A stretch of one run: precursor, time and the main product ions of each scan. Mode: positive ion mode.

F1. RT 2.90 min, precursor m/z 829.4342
86.102 4
120.080 4
146.059 9
155.074 5
179.110 4
211.092 3
225.105 4
250.158 100
251.163 11
253.194 4
265.100 4
310.195 11
311.205 4
312.216 4
328.200 4
338.190 9
356.196 4
408.199 5
427.169 4
440.146 4
460.124 4
474.211 8
475.237 4
483.237 5
684.993 3
723.354 7
747.031 6
826.363 11

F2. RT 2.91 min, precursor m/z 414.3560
105.067 22
112.075 100
121.099 60
125.101 24
135.045 22
136.049 22
137.056 26
142.932 27
145.051 36
145.098 30
147.120 28
148.119 32
161.131 58
162.136 56
170.069 23
171.116 23
175.074 22
189.125 24
196.006 23
209.080 33
229.148 32
255.214 32
331.220 26
386.186 23
396.321 27
397.116 26
398.342 57
412.321 27

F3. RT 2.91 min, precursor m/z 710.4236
130.064 7
153.055 9
165.052 8
177.049 8
203.068 10
205.084 7
293.129 30
343.170 7
378.239 9
404.075 7
452.260 7
458.213 9
458.263 13
459.201 9
460.228 17
461.228 9
472.178 8
483.131 11
511.275 10
551.267 7
583.349 22
585.232 8
585.305 100
586.227 8
586.317 31
587.318 9
708.369 11
708.431 20

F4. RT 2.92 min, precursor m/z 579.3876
107.085 10
255.207 7
297.161 13
298.170 11
299.176 25
300.184 14
301.155 6
304.119 9
316.117 13
317.126 6
329.177 6
330.194 7
394.209 9
408.228 6
422.181 6
422.246 85
423.197 6
423.254 100
424.263 37
425.264 18
436.178 62
437.176 17
454.194 12
455.202 6
547.327 33
548.331 16
549.347 15
550.348 5

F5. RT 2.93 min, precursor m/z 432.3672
112.076 11
124.111 2
161.133 6
255.210 4
273.222 6
414.338 100
415.341 29
416.350 6

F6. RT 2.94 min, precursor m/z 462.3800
107.047 9
117.073 10
121.104 8
126.095 7
132.087 7
135.116 9
140.106 28
157.099 9
159.117 14
161.134 24
165.090 28
171.079 9
179.115 9
180.100 10
191.104 9
203.085 7
217.120 17
253.190 7
255.218 13
256.094 7
273.222 100
274.226 21
287.199 14
412.319 23
413.308 51
430.334 18
431.336 8
443.293 9

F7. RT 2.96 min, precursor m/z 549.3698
122.096 2
124.074 2
126.091 3
136.112 4
166.087 4
180.101 4
257.167 3
299.177 30
300.183 48
301.191 100
302.195 21
303.175 3
424.261 98
425.265 31
426.276 78
427.279 21
428.281 3

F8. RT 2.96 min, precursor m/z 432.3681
112.075 20
161.133 4
255.211 4
273.222 7
414.338 100
415.342 27
416.343 4

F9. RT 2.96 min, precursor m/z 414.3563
112.075 100
147.116 18
159.118 25
161.133 32
170.066 29
171.064 31
181.040 34
208.034 100
208.061 67
209.039 31
209.065 61
222.052 44
223.053 29
240.062 39
241.063 42
250.037 19
255.212 46
262.046 26
273.223 60
291.040 21
296.091 19
297.088 28
306.092 24
337.083 65
338.084 22
355.092 23
380.124 25
398.329 20

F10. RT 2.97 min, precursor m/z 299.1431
105.069 19
107.049 100
108.051 9
115.054 6
121.065 9
133.065 76
134.070 8
141.070 5
145.065 42
146.071 3
147.081 5
149.058 4
151.014 3
159.082 13
160.084 3
194.072 4
202.079 3
203.084 4
219.080 4
221.114 3
223.057 3
227.087 5
233.097 3
235.110 3
245.099 10
248.080 9
249.077 4
263.111 9

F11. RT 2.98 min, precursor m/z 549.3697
299.176 48
300.184 100
301.187 20
302.190 2
424.260 12
425.267 19
426.272 6

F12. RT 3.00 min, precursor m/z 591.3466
297.124 2
299.140 36
300.144 7
406.215 3
464.219 6
465.223 4
466.235 100
467.238 30
468.242 5

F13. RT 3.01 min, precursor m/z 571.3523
148.073 7
164.070 7
180.105 9
183.062 7
202.088 10
203.072 9
245.174 9
299.144 25
299.173 49
300.145 16
300.185 100
301.191 20
302.193 7
315.168 10
321.164 31
322.168 60
323.174 51
402.252 9
406.211 9
424.264 14
425.264 9
446.243 28
447.249 32
448.259 51
466.237 47
467.245 12
549.342 16
569.293 17

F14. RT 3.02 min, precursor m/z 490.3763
121.064 7
135.081 3
147.116 5
156.102 5
159.118 4
161.097 7
161.133 26
162.136 3
164.107 3
165.092 8
178.123 7
179.107 3
196.134 3
215.181 3
255.212 28
256.214 6
273.222 72
274.226 14
383.296 32
384.298 9
401.307 4
412.322 38
413.325 11
430.332 100
431.336 29
432.336 4
472.344 18
473.348 6

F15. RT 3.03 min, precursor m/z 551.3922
126.090 2
299.176 15
300.184 34
301.191 58
302.195 11
424.260 2
425.267 5
426.275 100
427.279 29
428.282 3
549.342 5

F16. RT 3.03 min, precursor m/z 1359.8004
155.068 16
187.149 31
191.141 12
191.180 19
201.162 28
203.179 34
221.116 13
235.132 46
245.190 14
247.171 13
391.301 32
407.297 14
409.309 15
419.297 25
435.290 30
437.306 100
438.309 25
439.317 16
451.286 14
453.300 28
454.299 14
455.316 73
456.320 21
465.295 14
481.297 35
482.293 12
483.310 12
499.305 20

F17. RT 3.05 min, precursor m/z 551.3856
126.091 3
166.087 2
299.177 3
300.184 9
301.192 65
302.195 13
426.276 100
427.279 29
428.281 4

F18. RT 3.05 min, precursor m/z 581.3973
126.094 7
136.111 6
213.144 5
245.161 4
257.172 5
285.163 9
286.169 9
295.143 5
299.176 34
300.182 63
301.120 4
301.189 9
329.185 4
331.213 4
394.213 6
418.119 5
422.246 56
423.250 49
424.261 100
425.264 32
426.274 8
547.334 11
548.337 8
549.280 6
549.346 46
550.350 28
551.348 4
579.362 5

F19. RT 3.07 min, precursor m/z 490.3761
121.064 5
147.117 3
156.102 3
159.117 2
161.096 6
161.132 18
162.136 2
164.107 2
165.091 6
178.123 5
179.107 3
215.180 2
255.211 20
256.215 4
273.222 53
274.226 10
383.295 29
384.298 8
394.311 2
401.305 3
412.321 32
413.324 10
430.332 100
431.335 29
432.338 4
472.343 15
473.346 5

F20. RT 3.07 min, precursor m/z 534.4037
119.086 3
121.065 5
147.118 5
161.095 4
161.132 10
165.089 4
178.124 5
179.107 5
182.119 5
187.150 3
196.133 4
255.213 6
256.216 4
281.228 9
282.236 3
299.238 40
300.243 7
317.248 19
318.252 5
427.321 26
428.324 8
456.348 35
457.352 10
474.360 100
475.362 31
476.365 6
516.368 17
517.368 5

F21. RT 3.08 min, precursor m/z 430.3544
105.069 12
109.101 11
121.066 27
123.114 9
140.107 9
147.083 9
147.120 13
161.093 12
161.133 30
163.147 11
164.122 10
165.088 18
171.115 10
173.133 9
179.105 15
185.131 9
215.182 15
255.215 36
256.213 15
273.222 100
274.220 15
289.214 16
321.257 9
383.294 70
384.299 14
412.323 15
413.304 8
414.339 34

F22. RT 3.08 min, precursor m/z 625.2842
331.954 2
393.970 4
413.976 2
415.973 3
455.988 3
475.995 4
477.990 6
540.008 15
541.010 4
558.018 5
622.029 100
623.032 32

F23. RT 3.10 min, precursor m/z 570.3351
91.052 6
100.074 10
147.041 6
161.131 16
165.093 10
178.126 10
179.106 6
215.184 7
235.174 6
245.029 7
255.211 16
273.223 47
274.224 9
278.189 10
383.293 36
384.298 9
395.300 8
401.307 7
412.321 31
413.326 7
430.333 100
431.334 39
432.342 6
472.340 23
490.353 63
491.360 16
510.289 14
512.322 6

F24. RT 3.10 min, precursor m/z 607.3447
126.092 6
166.083 8
168.104 9
180.103 8
289.162 5
290.160 5
293.182 6
299.137 23
301.158 20
315.052 100
316.057 11
333.184 5
346.188 8
348.213 6
406.212 7
416.344 5
421.230 12
447.213 6
452.210 6
462.213 9
464.218 46
465.226 35
466.229 26
467.243 6
481.217 5
572.277 7
589.300 18
590.302 12

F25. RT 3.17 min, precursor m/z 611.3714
108.079 8
121.064 3
150.090 34
166.086 7
167.083 2
168.102 100
169.105 8
180.098 5
185.101 2
231.150 2
233.163 10
275.177 30
276.178 5
293.082 3
293.187 75
294.191 15
295.194 4
304.174 2
326.110 2

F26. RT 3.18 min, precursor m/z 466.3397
145.101 18
147.117 21
157.101 16
158.081 34
159.120 21
161.133 13
171.118 13
183.114 16
185.134 14
187.144 15
199.148 38
201.166 19
209.132 47
210.135 16
211.148 21
213.163 33
215.182 14
225.163 16
227.145 64
227.177 30
241.193 13
295.243 12
319.243 56
320.237 12
337.250 97
338.251 23
412.282 100
413.287 21

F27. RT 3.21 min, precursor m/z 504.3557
100.041 5
114.055 9
133.067 5
147.082 6
147.120 10
149.097 5
161.133 28
162.136 5
164.108 5
170.079 5
179.074 6
192.103 7
193.091 5
196.096 9
210.112 6
215.181 5
255.208 26
273.222 100
274.228 21
275.233 5
345.277 7
346.294 4
415.283 8
426.302 9
444.311 45
445.318 17
446.319 6
487.326 5

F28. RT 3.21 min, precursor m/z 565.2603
119.049 4
121.065 15
147.046 6
148.051 3
164.071 5
171.042 8
209.100 3
219.079 7
223.069 5
235.076 3
237.095 8
242.118 5
247.076 29
248.077 8
263.071 21
265.086 100
266.091 28
284.132 3
291.067 36
292.067 10
293.068 3
303.164 3
402.172 10
403.167 4
420.236 6
428.149 5
429.163 3
563.356 7

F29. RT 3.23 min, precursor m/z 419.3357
109.103 3
130.066 35
131.064 4
145.104 3
147.119 3
159.120 3
161.133 3
173.134 4
197.129 3
210.137 3
211.143 4
225.163 3
237.166 3
239.175 5
243.089 6
244.096 100
245.098 12
288.118 3
289.133 52
290.131 11
295.147 8
298.165 6
307.242 3
317.161 3
347.270 3
365.286 4
383.294 4
384.301 3

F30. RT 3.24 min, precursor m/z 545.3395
116.078 9
123.039 8
130.066 10
137.061 8
180.103 19
195.130 8
199.032 8
203.183 9
265.187 9
269.077 11
269.116 10
274.146 10
299.138 9
303.165 11
313.203 9
376.241 8
377.102 8
404.196 47
405.191 11
406.221 19
419.236 11
420.230 100
421.231 31
422.245 19
433.177 8
529.245 9
543.178 11
543.332 21

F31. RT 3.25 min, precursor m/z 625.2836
293.082 2
307.097 4
325.109 12
326.110 2
331.954 2
351.088 7
393.974 4
413.978 3
415.974 2
455.990 4
475.995 3
477.992 7
540.007 15
541.009 4
558.019 6
622.030 100
623.033 34

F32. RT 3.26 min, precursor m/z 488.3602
121.064 13
123.081 11
135.080 11
147.080 9
149.098 12
159.116 10
161.097 8
161.132 51
162.136 8
165.089 10
178.124 12
253.196 13
255.212 38
271.207 100
272.212 20
273.223 55
274.221 9
381.278 43
382.286 8
383.293 8
410.307 39
411.307 15
412.319 24
428.319 84
429.318 24
430.323 10
443.313 14
470.327 16

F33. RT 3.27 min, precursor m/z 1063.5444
115.039 5
138.050 2
145.049 12
155.070 9
163.062 15
181.048 2
183.137 2
191.092 2
198.130 3
205.104 2
213.111 3
259.080 5
295.105 8
295.207 3
313.215 5
319.191 2
325.114 7
331.229 19
409.282 3
410.273 2
427.279 12
428.289 6
445.222 4
445.297 100
446.298 33
447.308 4
607.343 18
608.354 9

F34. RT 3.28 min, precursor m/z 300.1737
103.055 13
112.076 7
119.086 5
131.048 18
138.093 12
140.109 5
141.069 100
142.078 12
145.108 4
147.042 8
149.061 10
152.110 4
157.075 4
159.077 4
168.068 5
169.064 95
170.065 15
173.059 7
178.075 4
187.079 23
188.071 4
197.060 29
215.046 5
215.072 20
216.074 7
220.081 5
222.127 5
229.001 5

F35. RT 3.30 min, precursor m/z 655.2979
91.059 6
99.049 6
119.050 6
145.022 5
147.042 8
177.056 10
189.052 7
191.110 6
201.055 31
203.071 5
265.090 8
279.097 9
293.087 15
307.096 51
308.071 6
308.106 7
323.094 12
325.107 100
326.109 14
351.087 64
352.091 15
353.205 6
476.342 6
492.208 9
652.377 9
653.301 6
653.348 6
655.296 7

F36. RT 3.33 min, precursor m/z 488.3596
100.075 3
121.065 6
147.080 3
156.103 3
161.097 8
161.133 26
162.136 3
165.091 6
178.124 5
179.109 3
253.198 4
255.212 4
271.207 73
272.210 14
273.221 6
381.281 34
382.283 9
383.294 4
399.291 3
410.307 38
411.311 11
412.321 5
428.317 100
429.320 29
430.331 13
431.334 3
470.329 14
471.332 4

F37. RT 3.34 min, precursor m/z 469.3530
95.086 22
107.085 28
119.085 45
121.100 24
131.086 20
133.101 74
145.102 54
147.117 38
157.104 25
159.118 52
161.134 46
173.133 23
175.146 36
185.130 52
187.148 89
189.164 31
191.143 22
199.148 91
201.165 100
202.167 31
203.143 49
213.165 44
217.157 21
219.177 42
255.212 34
405.318 47
406.321 27
407.322 21

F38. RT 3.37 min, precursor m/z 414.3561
107.087 18
109.100 18
114.091 13
121.101 12
124.113 16
126.127 24
133.101 10
145.102 18
147.115 30
149.134 10
157.101 37
158.103 11
159.117 29
163.113 8
175.112 14
197.135 8
211.147 9
213.165 8
225.163 14
253.194 100
254.199 25
271.208 79
272.211 23
396.330 95
397.326 23
398.333 8
412.289 11
412.318 10

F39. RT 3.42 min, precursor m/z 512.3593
104.108 12
114.089 2
121.102 3
125.000 8
137.060 3
145.101 2
160.067 2
166.088 3
173.132 2
179.070 4
179.109 3
184.074 100
185.070 4
188.087 2
265.098 2
269.128 2
281.281 2
287.140 2
301.141 2
311.259 3
319.099 2
441.273 3
494.321 6
497.165 2

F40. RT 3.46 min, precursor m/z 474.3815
107.084 3
131.086 4
140.105 2
145.100 4
147.116 6
149.096 18
159.115 3
161.132 23
162.130 4
163.113 11
166.122 2
173.132 3
180.138 2
255.211 25
256.216 4
273.221 94
274.225 20
357.277 4
385.311 26
386.316 7
396.326 12
397.323 6
414.338 100
415.338 24
416.346 5
456.348 10
457.350 4

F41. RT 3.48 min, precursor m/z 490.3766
121.064 5
147.117 4
156.101 2
161.096 5
161.133 8
164.108 3
165.091 7
173.133 3
178.123 6
179.107 3
215.179 3
255.211 32
256.214 6
271.206 2
273.222 47
274.225 9
383.294 30
384.297 9
394.311 2
401.303 4
412.321 32
413.323 9
428.315 2
430.331 100
431.334 29
432.339 4
472.342 15
473.345 5

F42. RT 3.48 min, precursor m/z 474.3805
107.086 4
121.100 3
131.086 5
135.116 3
140.107 4
145.101 4
147.116 5
149.096 17
159.115 4
161.132 31
162.129 5
163.110 11
173.132 3
187.146 2
255.211 33
256.212 6
273.221 100
274.223 19
357.278 3
385.310 24
386.314 8
396.327 17
397.322 6
414.337 100
415.340 23
416.343 4
456.347 10
457.347 3

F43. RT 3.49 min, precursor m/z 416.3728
107.083 4
109.101 3
114.091 8
121.101 4
124.112 6
126.127 10
133.100 5
135.117 4
145.101 6
147.116 18
149.132 5
151.111 3
159.117 12
161.132 98
162.136 13
163.112 5
173.132 7
185.132 3
199.148 5
213.164 4
215.179 4
255.211 75
256.214 15
273.222 100
274.225 17
398.342 93
399.344 31
400.347 4

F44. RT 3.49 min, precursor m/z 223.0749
98.986 4
110.980 5
122.060 4
151.018 4
155.018 10
162.974 9
164.981 5
169.036 25
170.013 4
170.038 4
171.015 7
179.000 5
180.980 4
186.079 4
191.001 42
192.000 10
193.000 11
196.971 4
197.008 7
200.934 4
207.033 40
208.031 9
209.013 100
210.014 7
211.006 10
214.986 7

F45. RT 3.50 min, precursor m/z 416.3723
105.069 3
107.085 4
114.090 9
121.100 3
124.112 8
126.127 11
133.100 5
135.116 5
145.101 8
147.117 18
149.132 4
151.111 3
159.116 12
161.132 100
162.136 13
163.112 5
173.132 8
187.147 3
199.148 4
213.164 3
215.179 3
255.211 75
256.214 15
273.221 89
274.226 17
398.341 87
399.345 26
400.347 4

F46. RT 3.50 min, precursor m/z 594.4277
84.080 22
93.065 6
107.084 41
109.099 12
119.087 11
135.117 22
142.087 7
144.101 38
147.115 9
180.101 25
181.106 7
202.063 6
203.187 8
217.118 6
288.146 10
303.171 12
304.138 39
305.144 12
306.154 100
307.159 16
308.132 6
323.158 10
337.216 8
345.177 9
468.269 13
470.260 14
581.285 11
592.338 8

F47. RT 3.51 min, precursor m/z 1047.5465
107.049 5
121.034 5
141.054 10
144.062 5
145.049 6
155.075 8
163.061 14
183.138 6
204.086 6
213.110 7
231.124 6
270.153 6
274.090 10
297.224 6
315.205 5
315.236 9
316.234 6
325.113 10
393.281 12
411.286 12
412.299 6
425.167 6
429.300 100
430.302 32
531.334 5
591.354 24
592.350 11
1003.839 7

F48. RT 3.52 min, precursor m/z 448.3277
93.068 14
133.065 43
135.082 12
145.101 48
147.116 15
149.129 12
157.101 11
161.132 22
173.133 17
177.164 10
199.148 26
201.167 17
213.163 17
215.146 11
215.180 30
221.128 11
227.143 15
227.179 10
253.195 21
271.205 23
289.214 10
309.130 13
309.258 100
310.262 27
337.249 30
355.266 30
356.267 10
430.298 11

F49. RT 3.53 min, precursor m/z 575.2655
123.039 5
147.045 6
174.094 6
183.022 5
189.054 5
202.082 8
270.083 9
272.109 6
283.062 10
285.071 12
304.118 11
312.089 8
328.088 8
329.092 12
330.096 100
332.106 6
420.227 8
429.195 7
430.201 6
448.257 6
449.152 18
450.155 78
451.155 25
453.164 7
454.105 6
573.249 6
573.395 6
575.268 8

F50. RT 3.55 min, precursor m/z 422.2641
108.079 4
126.090 2
130.065 100
131.067 9
150.092 3
168.102 42
169.105 5
180.102 36
181.106 3
233.167 2
275.177 2
278.184 2
286.026 3
293.191 4
295.147 5

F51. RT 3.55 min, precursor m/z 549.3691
107.050 5
121.100 8
123.120 6
131.083 7
147.050 5
178.089 5
212.147 5
239.069 5
245.167 17
257.168 31
258.177 16
285.159 19
286.169 10
287.168 6
299.175 31
300.184 64
301.181 21
366.122 6
394.207 5
406.239 5
407.253 11
422.247 5
424.198 8
424.260 100
425.263 30
493.999 9
511.352 6
547.352 43

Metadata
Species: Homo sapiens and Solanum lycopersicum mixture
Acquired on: maXis
Extract: 70/30 methanol/water, SPE Oasis HLB
Serum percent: 20
Material: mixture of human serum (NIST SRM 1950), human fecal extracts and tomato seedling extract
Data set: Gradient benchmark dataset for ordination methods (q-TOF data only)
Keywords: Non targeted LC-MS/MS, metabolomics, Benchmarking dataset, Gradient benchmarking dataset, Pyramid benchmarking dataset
